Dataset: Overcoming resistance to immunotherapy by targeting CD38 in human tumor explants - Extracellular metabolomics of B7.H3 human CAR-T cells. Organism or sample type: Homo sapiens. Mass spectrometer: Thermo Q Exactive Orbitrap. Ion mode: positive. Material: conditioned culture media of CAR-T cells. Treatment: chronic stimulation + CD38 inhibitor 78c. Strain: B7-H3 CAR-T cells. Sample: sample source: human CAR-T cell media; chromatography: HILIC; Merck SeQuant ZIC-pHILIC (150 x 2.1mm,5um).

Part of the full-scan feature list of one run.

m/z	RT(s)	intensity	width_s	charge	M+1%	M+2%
112.087	42	3.6e6	67	-	-	-
124.087	63	7.7e6	7	1	6	-
118.086	80	4.1e6	89	-	-	-
85.076	89	3.9e6	5	-	-	-
654.333	96	1.1e7	10	1	35	8
638.337	97	4.8e6	10	1	38	9
391.285	98	3.7e6	13	1	24	-
393.286	104	6.9e6	16	1	22	-
415.212	105	1.0e8	16	1	27	4
432.238	105	4.7e7	16	1	27	4
352.160	105	5.1e6	13	1	15	-
281.138	105	4.5e6	16	-	-	-
536.213	105	3.7e6	14	-	-	-
119.086	106	9.8e6	10	1	9	-
149.060	108	5.9e7	14	1	9	-
315.123	108	1.5e7	14	1	22	2
332.149	108	1.3e7	14	1	19	3
409.180	108	1.1e7	10	1	24	3
437.194	108	4.7e6	15	1	26	-
118.065	108	4.1e6	15	1	8	-
124.087	110	7.6e6	5	1	8	-
218.139	111	6.7e6	9	1	11	-
163.076	112	4.6e6	16	-	-	-
367.132	113	2.1e7	8	1	18	5
414.185	114	1.7e7	20	1	25	5
369.079	114	4.2e6	8	1	20	-
91.054	119	1.2e7	8	1	9	-
357.088	120	2.7e8	10	1	17	4
335.106	121	1.8e9	9	1	17	4
160.043	121	1.3e9	9	1	7	4
176.071	121	7.1e8	9	1	11	-
114.037	121	1.2e8	9	1	5	5
352.133	121	8.5e7	10	1	17	4
691.187	121	5.8e7	9	1	43	13
307.111	121	3.8e7	9	1	15	8
373.062	121	3.2e7	10	1	18	12
189.069	121	2.1e7	9	1	11	4
161.042	121	1.1e7	8	-	-	-
142.032	121	9.8e6	9	1	9	-
520.334	121	4.8e6	10	-	-	-
398.115	121	4.2e6	10	1	27	-
438.170	121	4.1e6	18	-	-	-
476.307	122	5.9e6	10	1	20	-
432.280	123	8.5e6	10	1	24	-
309.127	126	3.1e8	9	1	15	4
643.226	126	4.5e6	9	1	31	-
351.101	126	4.1e6	11	1	20	-
228.160	127	5.9e7	9	1	14	-
388.254	127	1.4e7	9	1	19	-
331.109	127	1.1e7	8	1	17	-
344.228	128	1.9e7	7	1	17	-
249.135	129	1.9e7	7	1	14	2
427.154	129	1.4e7	7	1	22	-
167.118	129	5.2e6	8	1	9	-
300.202	130	2.0e7	6	1	14	16
283.175	130	1.5e7	6	1	14	-
198.113	130	1.0e7	9	1	12	-
197.129	130	7.8e6	8	1	10	-
190.119	130	4.3e6	6	-	-	-
239.149	131	3.8e7	6	1	10	2
250.108	131	6.6e6	6	1	15	-
112.087	131	6.4e6	6	-	-	-
374.115	131	5.5e6	6	1	19	-
374.171	131	4.6e6	8	1	22	-
281.096	131	3.7e6	7	1	14	-
352.133	132	1.5e8	8	1	17	3
192.160	132	4.6e7	9	1	9	-
180.102	132	3.7e7	8	1	10	-
528.181	132	2.7e7	7	1	29	4
216.123	132	1.7e7	10	1	10	-
353.117	132	1.3e7	7	1	12	-
256.176	132	8.3e6	6	-	-	-
240.123	132	6.9e6	8	1	14	-
550.163	132	6.9e6	7	1	34	-
215.139	132	3.9e6	28	1	12	-
304.129	132	3.7e6	10	1	16	-
454.111	134	8.6e6	9	1	26	9
212.095	137	1.7e7	31	1	9	-
239.066	138	2.6e7	22	1	11	1
195.123	138	1.9e7	16	1	9	-
184.061	138	1.0e7	14	1	9	-
515.171	141	6.4e6	47	-	-	-
139.123	143	8.2e6	14	1	8	-
213.087	143	4.0e6	16	1	26	-
114.092	144	1.5e7	13	1	7	-
104.071	145	4.4e6	14	-	-	-
141.066	146	6.2e6	13	1	7	-
169.134	147	1.0e8	14	1	10	-
167.082	147	9.2e7	15	1	9	1
160.076	147	6.4e7	13	1	11	1
214.108	147	6.4e6	15	1	12	-
178.087	149	1.1e7	22	1	10	-
109.076	149	3.8e6	13	1	7	-
104.071	151	5.0e6	15	1	4	-
181.026	152	1.3e7	12	-	-	-
166.098	154	8.2e6	5	-	-	-
172.133	154	5.2e6	25	1	10	-
125.071	156	3.1e7	12	1	6	-
155.082	156	1.0e7	6	-	-	-
185.092	156	9.2e6	27	1	10	-
151.097	160	1.4e7	14	1	6	-
155.118	160	1.1e7	15	1	9	-
169.097	160	4.0e6	27	-	-	-
194.082	161	2.1e7	25	1	11	-
166.098	164	1.2e8	7	-	-	-
124.063	165	9.2e6	14	1	7	-
171.077	165	5.9e6	15	1	8	-
183.077	165	3.8e6	17	-	-	-
137.071	166	4.1e6	30	-	-	-
156.066	167	8.1e7	19	1	8	1
111.055	168	8.5e6	12	1	6	-
154.098	168	4.0e6	16	-	-	-
157.050	168	3.8e6	12	1	8	-
124.087	169	9.6e6	14	1	5	-
166.098	172	1.9e8	14	1	9	-
190.098	172	1.3e7	17	1	11	-
149.071	173	2.1e7	19	1	9	-
118.086	173	4.9e6	144	-	-	-
102.055	176	2.4e7	8	1	5	-
79.021	178	3.2e7	6	-	-	-
155.082	178	3.0e7	28	1	9	-
83.061	178	7.4e6	36	1	6	-
128.052	178	4.0e6	6	-	-	-
243.098	180	1.1e8	15	1	11	1
134.081	180	2.2e7	12	1	6	-
79.021	181	3.6e7	7	1	2	5
167.093	181	2.4e7	6	-	-	-
125.071	181	1.0e7	7	-	-	-
123.055	182	6.5e8	12	1	7	-
124.053	182	4.5e6	12	1	6	-
83.061	184	9.6e6	16	-	-	-
167.093	186	3.4e7	5	1	7	-
90.055	186	4.9e6	7	-	-	-
425.138	188	1.5e7	20	1	19	4
190.050	188	4.4e6	17	1	13	-
97.076	189	5.0e7	9	1	6	-
246.170	189	1.3e7	21	-	-	-
112.087	189	5.2e6	5	-	-	-
355.064	190	1.2e8	14	1	20	4
136.087	190	7.1e6	15	1	8	-
263.096	190	6.1e6	18	1	13	-
140.082	190	5.6e6	15	1	7	-
166.098	191	1.2e8	20	-	-	-
120.066	191	2.0e7	15	1	5	11
192.087	191	1.5e7	13	1	7	-
141.066	191	5.6e6	16	-	-	-
200.056	191	4.4e6	15	1	10	-
212.103	193	8.3e6	23	1	11	-
184.108	196	6.0e6	15	-	-	-
113.071	197	9.8e6	12	1	6	-
187.072	198	3.8e6	15	1	11	25
204.123	204	3.9e6	24	1	11	-
109.076	210	4.0e7	6	-	-	-
127.081	210	3.7e6	7	-	-	-
185.092	211	9.7e7	16	1	9	1
127.087	212	6.0e8	19	1	7	-
169.061	212	9.9e6	13	1	9	-
95.061	213	5.3e6	6	-	-	-
128.084	213	4.3e6	10	1	11	-
184.061	215	6.1e6	15	1	10	-
127.082	215	3.9e6	16	-	-	-
202.071	216	1.1e7	27	1	8	-
113.071	220	6.9e7	14	1	6	-
200.056	220	7.0e6	12	1	11	-
232.155	222	3.5e7	22	1	11	1
134.060	222	1.2e7	16	-	-	-
199.080	222	4.1e6	14	1	6	-
196.078	222	3.7e6	17	1	10	-
124.076	224	3.7e6	12	-	-	-
170.081	225	5.2e8	16	1	9	1
152.071	225	7.3e7	16	1	9	-
347.141	225	6.9e6	12	1	21	-
166.098	227	4.1e6	28	-	-	-
168.066	228	1.8e7	14	1	9	-
143.082	228	1.6e7	15	1	7	-
128.090	228	1.3e7	5	-	-	-
150.055	228	1.1e7	13	1	12	-
150.076	235	6.8e6	32	1	7	16
234.134	235	3.8e6	34	1	12	-
215.067	237	3.8e6	23	-	-	-
112.087	238	4.9e6	6	-	-	-
73.076	238	4.0e6	5	-	-	-
104.071	239	4.1e6	16	-	-	-
279.059	241	6.6e6	27	1	11	-
335.106	242	1.5e8	32	1	17	4
154.050	242	1.1e7	17	1	9	-
172.061	244	2.0e8	17	1	8	1
180.087	244	1.1e8	12	-	-	-
171.077	245	7.9e6	39	1	9	-
257.077	246	5.9e7	30	-	-	-
137.046	246	6.3e6	14	1	6	-
215.139	247	6.1e6	24	1	11	-
215.103	247	6.0e6	34	1	9	-
251.078	247	5.4e6	14	1	11	-
180.087	248	1.2e8	21	-	-	-
232.082	248	1.2e7	14	1	10	-
74.060	248	8.3e6	13	1	4	-
83.060	248	5.2e6	42	-	-	-
258.080	249	6.9e6	30	-	-	-
112.051	250	5.4e6	16	1	5	14
130.050	253	5.7e6	6	-	-	-
181.090	256	8.3e6	30	-	-	-
130.050	257	8.7e6	9	1	6	-
125.071	259	8.9e6	8	-	-	-
112.039	259	4.2e6	16	-	-	-
125.071	262	9.4e6	10	-	-	-
112.039	262	5.6e6	9	1	9	31
143.082	263	6.6e7	17	1	7	1
290.124	263	1.8e7	17	1	13	-
127.039	263	5.9e6	16	-	-	-
186.076	263	4.8e6	12	1	11	-
155.082	263	4.5e6	15	-	-	-
310.130	264	1.0e7	53	1	15	-
705.226	264	3.8e6	17	1	41	16
220.118	265	6.0e7	18	1	11	1
375.099	265	2.0e7	59	1	20	-
328.139	267	1.6e7	41	1	16	-
410.121	267	4.9e6	16	1	21	10
115.087	269	3.7e6	11	-	-	-
466.176	270	3.2e7	21	1	21	4
157.097	272	3.5e7	10	1	8	-
198.088	275	1.3e8	43	1	9	-
218.139	275	3.7e7	21	1	11	-
166.073	275	5.9e6	17	1	6	-
169.134	275	4.0e6	22	-	-	-
115.063	276	1.1e7	17	1	6	-
180.077	276	4.7e6	41	-	-	-
114.066	277	1.1e9	17	1	0	-
227.125	277	7.7e7	13	1	8	-
115.070	277	4.8e7	17	1	2	-
117.085	277	3.3e7	16	1	4	-
136.048	277	4.1e6	11	-	-	-
230.144	278	4.2e6	11	1	16	-
114.070	279	6.9e6	17	1	12	13
125.071	280	1.1e7	14	1	7	-
289.056	283	1.8e7	23	-	-	-
358.155	283	3.8e6	21	1	17	-
129.105	284	1.3e7	5	-	-	-
103.054	284	1.1e7	5	-	-	-
138.066	284	5.3e6	30	-	-	-
118.065	287	1.4e7	6	-	-	-
245.096	288	1.6e7	22	1	11	-
229.155	288	6.1e6	22	1	12	-
454.135	288	5.4e6	16	1	20	-
166.079	288	5.4e6	8	-	-	-
103.054	291	3.2e7	7	1	9	-
86.060	292	4.7e6	13	-	-	-
166.087	293	1.0e9	16	1	10	-
120.081	293	7.1e8	16	1	0	-
121.084	293	6.0e7	16	1	4	-
118.065	293	1.9e7	13	1	9	7
144.081	293	9.8e6	16	1	10	-
410.175	293	5.4e6	15	-	-	-
190.087	293	4.8e6	18	1	13	-
353.117	294	3.8e8	26	1	18	4
176.114	294	8.9e7	16	-	-	-
129.105	294	5.0e7	15	-	-	-
309.127	294	4.4e7	30	-	-	-
103.054	294	3.5e7	9	1	9	-
160.043	294	1.1e7	28	1	9	6
149.060	294	1.1e7	15	1	10	-
175.110	294	6.5e6	17	-	-	-
131.049	294	6.5e6	17	1	8	-
107.049	294	5.1e6	17	-	-	-
166.094	296	6.4e6	17	-	-	-
166.081	296	5.8e6	14	-	-	-
120.085	296	4.9e6	18	1	14	-
120.077	298	3.8e6	15	-	-	-
128.101	298	3.6e6	17	-	-	-
391.073	302	4.1e6	29	-	-	-
104.071	303	3.7e6	7	-	-	-
294.155	304	1.0e8	33	1	13	2
276.144	304	4.3e7	32	1	12	2
141.066	306	6.7e6	7	-	-	-
140.107	306	4.3e6	6	-	-	-
231.098	308	1.8e7	18	1	10	-
146.081	308	7.9e6	38	1	7	-
86.060	308	7.9e6	26	-	-	-
302.125	308	6.4e6	11	1	17	-
104.071	308	6.2e6	8	1	4	-
83.060	308	6.0e6	42	-	-	-
204.087	308	3.8e6	21	1	9	-
171.077	309	6.1e6	30	1	8	-
120.066	309	4.3e6	26	-	-	-
124.087	310	5.0e6	7	-	-	-
158.118	313	4.9e7	15	1	8	-
140.107	313	8.0e6	8	1	9	-
111.081	313	5.4e6	15	-	-	-
185.092	314	1.9e7	16	1	8	-
291.119	314	3.7e6	17	-	-	-
148.061	315	2.2e7	24	-	-	-
210.115	315	1.1e7	15	1	8	-
193.088	315	5.7e6	15	1	8	-
137.046	316	2.8e8	15	1	6	-
159.028	316	1.9e7	15	1	6	-
310.148	316	1.8e7	16	1	9	-
141.066	316	1.2e7	21	1	17	-
309.151	316	9.8e6	15	-	-	-
112.051	316	6.0e6	14	-	-	-
314.088	316	5.9e6	20	-	-	-
133.105	316	5.4e6	3	-	-	-
293.121	316	3.7e6	15	1	14	-
202.071	317	9.8e6	14	1	10	-
138.043	317	3.9e6	16	-	-	-
173.092	318	8.6e7	16	1	8	-
86.097	318	6.6e7	5	1	10	-
268.141	323	1.7e7	15	1	12	-
114.066	326	5.2e7	5	1	4	-
120.081	326	2.9e7	5	-	-	-
127.087	326	1.6e7	5	-	-	-
112.087	326	1.5e7	5	-	-	-
73.076	326	1.4e7	5	-	-	-
466.202	326	9.0e6	7	-	-	-
335.106	326	8.9e6	5	-	-	-
132.097	326	6.7e6	8	-	-	-
137.082	326	6.1e6	5	-	-	-
98.071	326	4.4e6	6	-	-	-
97.076	326	4.3e6	6	-	-	-
140.082	326	4.0e6	5	-	-	-
316.137	326	3.9e6	36	-	-	-
86.097	327	2.1e8	8	1	0	-
187.108	329	2.1e7	16	1	10	-
209.092	329	8.0e6	18	1	12	-
132.102	330	1.2e9	21	1	7	-
86.097	330	2.6e8	10	1	0	-
139.119	330	3.5e7	19	-	-	-
87.100	330	1.4e7	19	1	2	-
133.099	330	4.1e6	21	-	-	-
92.110	331	5.9e6	18	-	-	-
173.129	331	4.6e6	24	-	-	-
132.097	332	8.4e6	15	-	-	-
132.097	332	8.0e6	14	-	-	-
132.109	333	3.7e6	18	-	-	-
132.106	334	5.8e6	11	-	-	-
132.098	338	7.1e6	11	-	-	-
86.097	340	2.0e8	15	-	-	-
76.076	342	4.2e6	9	-	-	-
204.123	343	7.8e7	16	1	10	1
155.082	343	1.7e7	14	1	8	-
141.066	343	1.1e7	16	1	7	-
335.106	343	5.7e6	18	1	16	5
200.165	343	3.9e6	47	-	-	-
119.090	349	6.0e6	5	-	-	-
87.100	350	1.3e7	7	-	-	-
130.087	350	5.8e6	16	1	8	-
132.097	355	7.6e6	21	-	-	-
132.106	356	5.5e6	17	-	-	-
86.097	357	2.9e8	16	1	0	-
132.107	357	8.3e6	19	-	-	-
134.106	357	4.6e6	10	1	10	-
118.083	357	4.2e6	21	-	-	-
87.100	358	1.7e7	11	1	3	-
92.110	358	6.3e6	16	-	-	-
150.059	360	5.0e6	3	-	-	-
235.165	361	3.1e7	11	1	11	1
118.082	361	5.5e6	14	-	-	-
134.108	361	4.2e6	15	1	11	-
118.086	363	7.4e8	18	1	0	-
119.090	364	4.3e7	19	1	8	-
87.100	364	1.4e7	10	-	-	-
133.032	368	3.2e7	6	-	-	-
146.060	368	4.4e6	7	-	-	-
118.066	370	4.0e6	6	-	-	-
174.124	371	1.2e7	15	1	8	-
155.054	371	6.8e6	15	-	-	-
133.072	371	5.4e6	14	-	-	-
138.049	374	1.0e7	7	-	-	-
102.055	374	8.5e6	7	-	-	-
118.065	374	5.1e6	10	1	9	-
188.071	376	2.0e8	18	1	12	1
205.097	376	1.7e8	18	1	12	-
104.053	376	3.3e7	21	1	4	-
146.060	376	1.0e7	17	1	11	-
159.092	376	5.8e6	20	-	-	-
144.081	376	5.6e6	18	1	13	-
135.028	377	6.4e6	21	1	7	-
133.032	381	1.1e8	14	1	6	-
156.072	381	4.0e7	13	-	-	-
150.059	382	4.3e8	23	1	0	5
151.062	382	2.4e7	23	-	-	-
203.103	382	2.1e7	44	1	10	-
138.049	382	1.3e7	8	-	-	-
102.055	385	9.0e6	6	1	5	-
112.051	386	2.4e7	5	-	-	-
138.049	386	1.2e7	9	-	-	-
125.071	386	4.4e6	32	-	-	-
118.123	388	6.1e6	13	1	8	-
266.075	392	3.7e6	14	1	12	-
112.051	393	4.5e7	14	-	-	-
244.093	393	2.5e7	16	1	11	2
487.179	393	7.2e6	12	1	22	3
185.092	395	1.1e7	38	1	9	-
170.118	395	6.0e6	15	1	10	-
83.061	396	3.7e6	66	-	-	-
204.135	400	3.2e7	16	1	9	-
171.077	400	9.0e6	28	1	9	-
312.111	406	1.1e7	31	1	12	-
130.050	406	4.3e6	24	-	-	-
227.087	406	3.8e6	13	-	-	-
104.071	407	1.4e7	6	-	-	-
